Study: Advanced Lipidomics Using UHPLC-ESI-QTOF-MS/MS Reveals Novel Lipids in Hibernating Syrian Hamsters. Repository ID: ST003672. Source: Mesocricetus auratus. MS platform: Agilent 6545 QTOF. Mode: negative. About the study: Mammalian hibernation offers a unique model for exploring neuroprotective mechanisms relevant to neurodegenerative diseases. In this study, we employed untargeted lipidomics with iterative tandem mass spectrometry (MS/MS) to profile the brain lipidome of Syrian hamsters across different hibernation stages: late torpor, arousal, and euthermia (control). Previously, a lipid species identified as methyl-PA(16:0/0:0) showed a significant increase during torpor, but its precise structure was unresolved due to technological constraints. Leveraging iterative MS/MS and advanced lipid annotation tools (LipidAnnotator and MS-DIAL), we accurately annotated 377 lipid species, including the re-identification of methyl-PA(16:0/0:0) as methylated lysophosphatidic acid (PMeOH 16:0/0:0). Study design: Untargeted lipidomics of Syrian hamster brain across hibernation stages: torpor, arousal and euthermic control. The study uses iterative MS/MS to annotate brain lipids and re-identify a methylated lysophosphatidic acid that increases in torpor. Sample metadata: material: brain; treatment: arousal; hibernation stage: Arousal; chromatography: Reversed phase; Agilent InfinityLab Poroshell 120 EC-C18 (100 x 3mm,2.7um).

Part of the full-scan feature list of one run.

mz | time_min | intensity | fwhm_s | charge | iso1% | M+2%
944.560 | 7.73 | 1.0e3 | 8 | 1 | 58 | -
1004.580 | 7.74 | 4.9e3 | 8 | 1 | 59 | 22
746.512 | 7.74 | 1.4e3 | 9 | - | - | -
620.525 | 7.75 | 6.0e3 | 10 | 1 | 46 | 13
661.480 | 7.75 | 3.9e3 | 7 | 1 | 39 | -
754.538 | 7.76 | 9.5e2 | 8 | 1 | 52 | -
958.589 | 7.78 | 2.1e3 | 8 | 1 | 64 | 25
896.520 | 7.78 | 9.7e2 | 8 | 1 | 53 | -
747.515 | 7.78 | 9.6e2 | 7 | - | - | -
952.528 | 7.79 | 2.5e3 | 9 | - | - | -
614.536 | 7.79 | 1.8e3 | 6 | - | - | -
763.595 | 7.80 | 2.2e3 | 7 | 1 | 53 | -
870.525 | 7.81 | 6.3e3 | 8 | 1 | 51 | -
798.564 | 7.81 | 2.0e3 | 9 | 1 | 44 | -
1034.531 | 7.81 | 1.3e3 | 8 | 1 | 56 | -
953.531 | 7.82 | 1.6e3 | 8 | - | - | -
845.594 | 7.82 | 9.4e2 | 9 | 1 | 50 | -
719.545 | 7.84 | 1.1e3 | 18 | 1 | 44 | -
887.564 | 7.85 | 1.9e3 | 8 | 1 | 54 | 21
381.373 | 7.87 | 8.4e3 | 35 | - | - | -
822.567 | 7.88 | 1.3e3 | 13 | 1 | 67 | -
1063.585 | 7.91 | 1.0e3 | 12 | - | - | -
582.509 | 7.92 | 3.2e3 | 6 | 1 | 39 | -
948.593 | 7.92 | 2.5e3 | 10 | 1 | 61 | 19
1030.596 | 7.92 | 1.3e3 | 9 | - | - | -
814.541 | 7.93 | 1.0e3 | 7 | 1 | 52 | -
780.553 | 7.93 | 2.6e3 | 8 | 1 | 55 | -
802.539 | 7.93 | 2.2e3 | 7 | 1 | 49 | -
638.265 | 7.94 | 1.1e3 | 9 | - | - | -
698.286 | 7.94 | 9.3e2 | 9 | - | - | -
984.516 | 7.95 | 2.8e3 | 9 | 1 | 58 | 23
1062.583 | 7.95 | 1.6e3 | 12 | - | - | -
807.553 | 7.95 | 1.6e3 | 8 | - | - | -
793.556 | 7.95 | 1.2e3 | 8 | - | - | -
796.467 | 7.95 | 1.0e3 | 8 | - | - | -
902.513 | 7.96 | 7.5e3 | 8 | 1 | 50 | 16
1066.518 | 7.96 | 1.5e3 | 9 | 1 | 54 | 32
878.513 | 7.96 | 1.2e3 | 9 | - | - | -
836.484 | 7.96 | 1.1e3 | 10 | - | - | -
556.262 | 7.96 | 9.4e2 | 7 | - | - | -
981.583 | 7.97 | 2.2e3 | 12 | - | - | -
823.493 | 7.98 | 1.3e3 | 9 | - | - | -
847.509 | 7.98 | 1.0e3 | 9 | - | - | -
227.200 | 7.98 | 2.0e3 | 104 | - | - | -
760.593 | 7.99 | 1.4e3 | 7 | 1 | 56 | -
808.554 | 7.99 | 9.8e2 | 9 | - | - | -
804.553 | 8.00 | 2.9e3 | 8 | 1 | 63 | -
728.522 | 8.00 | 1.0e3 | 9 | - | - | -
775.597 | 8.01 | 2.3e3 | 7 | 1 | 55 | -
870.600 | 8.02 | 1.1e3 | 10 | 1 | 48 | -
735.541 | 8.02 | 1.0e3 | 11 | - | - | -
667.514 | 8.03 | 1.4e3 | 36 | - | - | -
171.065 | 8.06 | 1.9e3 | 86 | - | - | -
916.579 | 8.06 | 1.7e3 | 8 | 1 | 58 | -
702.542 | 8.07 | 1.2e3 | 6 | 1 | 47 | -
984.604 | 8.07 | 1.2e3 | 8 | - | - | -
187.096 | 8.08 | 1.2e3 | 89 | - | - | -
778.559 | 8.10 | 4.9e3 | 8 | 1 | 50 | -
382.376 | 8.11 | 2.4e3 | 34 | - | - | -
942.589 | 8.12 | 1.5e3 | 8 | 1 | 43 | -
905.607 | 8.12 | 1.2e3 | 7 | - | - | -
742.538 | 8.14 | 1.4e3 | 9 | - | - | -
185.081 | 8.14 | 1.3e3 | 9 | - | - | -
1011.534 | 8.15 | 1.3e3 | 9 | - | - | -
819.573 | 8.16 | 1.8e3 | 8 | 1 | 39 | -
713.511 | 8.16 | 1.7e3 | 9 | - | - | -
664.281 | 8.16 | 1.2e3 | 11 | 1 | 38 | -
842.590 | 8.17 | 4.6e3 | 10 | - | - | -
285.181 | 8.17 | 2.1e3 | 239 | - | - | -
928.528 | 8.17 | 5.4e3 | 9 | 1 | 47 | 17
872.521 | 8.17 | 1.7e3 | 9 | 1 | 44 | 26
1092.533 | 8.17 | 1.2e3 | 10 | - | - | -
849.505 | 8.17 | 1.0e3 | 9 | 1 | 46 | -
757.538 | 8.18 | 2.8e3 | 10 | 1 | 63 | -
102.964 | 8.18 | 1.2e3 | 30 | - | - | -
468.281 | 8.19 | 3.3e3 | 4 | - | - | -
843.593 | 8.19 | 2.4e3 | 11 | - | - | -
1010.531 | 8.19 | 2.1e3 | 11 | - | - | -
517.297 | 8.19 | 1.2e3 | 42 | - | - | -
176.949 | 8.20 | 1.3e3 | 31 | - | - | -
797.514 | 8.20 | 1.0e3 | 12 | 1 | 32 | -
737.510 | 8.21 | 2.0e3 | 7 | - | - | -
443.259 | 8.21 | 1.1e3 | 56 | - | - | -
427.017 | 8.22 | 9.8e2 | 25 | - | - | -
761.540 | 8.22 | 3.7e3 | 8 | 1 | 48 | 15
142.019 | 8.23 | 9.7e2 | 24 | - | - | -
754.538 | 8.24 | 5.3e3 | 9 | 1 | 51 | -
143.991 | 8.26 | 1.1e3 | 14 | - | - | -
146.967 | 8.26 | 9.2e2 | 12 | - | - | -
611.500 | 8.27 | 1.4e3 | 7 | - | - | -
608.524 | 8.27 | 4.3e3 | 8 | 1 | 44 | 13
593.019 | 8.28 | 1.6e3 | 27 | - | - | -
934.589 | 8.30 | 1.2e3 | 8 | - | - | -
837.547 | 8.31 | 5.9e3 | 29 | - | - | -
511.016 | 8.31 | 2.0e3 | 28 | - | - | -
887.567 | 8.32 | 3.3e3 | 6 | 1 | 55 | 19
482.428 | 8.32 | 1.1e3 | 30 | - | - | -
170.832 | 8.32 | 1.0e3 | 10 | - | - | -
183.004 | 8.32 | 1.0e3 | 20 | - | - | -
168.972 | 8.33 | 3.8e3 | 49 | - | - | -
